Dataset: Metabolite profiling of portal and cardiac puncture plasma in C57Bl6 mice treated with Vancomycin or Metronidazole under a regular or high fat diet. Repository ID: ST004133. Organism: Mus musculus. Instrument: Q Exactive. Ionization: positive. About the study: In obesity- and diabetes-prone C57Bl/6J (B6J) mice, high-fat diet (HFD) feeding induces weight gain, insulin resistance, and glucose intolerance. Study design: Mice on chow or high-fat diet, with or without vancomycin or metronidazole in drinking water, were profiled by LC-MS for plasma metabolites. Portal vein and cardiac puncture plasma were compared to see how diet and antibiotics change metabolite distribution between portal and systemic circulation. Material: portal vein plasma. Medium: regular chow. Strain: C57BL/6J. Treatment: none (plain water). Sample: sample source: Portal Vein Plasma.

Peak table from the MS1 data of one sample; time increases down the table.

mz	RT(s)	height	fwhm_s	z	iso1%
697.519	443	5.1e5	2	-	-
294.930	443	2.4e5	2	-	-
736.851	444	2.6e6	6	1	14
668.865	444	1.5e6	6	1	17
432.915	444	1.2e6	6	-	-
737.353	444	6.4e5	6	2	55
703.359	444	5.9e5	3	-	-
236.070	444	1.5e6	7	1	16
364.928	444	1.0e6	7	-	-
90.973	444	8.4e5	2	-	-
202.179	444	5.5e5	3	-	-
600.878	444	5.2e5	6	-	-
90.982	444	2.1e5	2	-	-
226.938	444	2.3e6	7	-	-
635.372	444	2.2e5	3	-	-
228.954	445	3.5e6	7	-	-
669.366	445	4.1e5	6	-	-
78.094	445	3.5e5	6	-	-
148.096	445	2.9e5	2	-	-
85.648	445	2.7e5	6	-	-
70.540	445	4.3e5	6	-	-
185.114	445	4.0e5	8	-	-
270.976	445	3.6e5	7	-	-
135.002	445	9.3e5	7	-	-
704.862	445	4.8e5	6	-	-
277.096	445	2.8e5	2	-	-
772.848	445	3.8e5	6	-	-
500.902	446	7.7e5	6	-	-
303.036	446	3.5e5	2	-	-
157.083	446	2.2e5	2	-	-
363.927	446	2.7e6	7	-	-
132.002	446	1.6e6	7	-	-
259.073	446	6.9e5	3	-	-
105.042	446	6.0e5	6	-	-
199.989	446	3.2e5	5	-	-
304.057	446	2.6e5	3	-	-
70.539	446	2.4e5	6	-	-
567.888	446	1.6e6	7	1	34
101.003	446	5.9e5	6	-	-
771.345	447	6.5e5	6	-	-
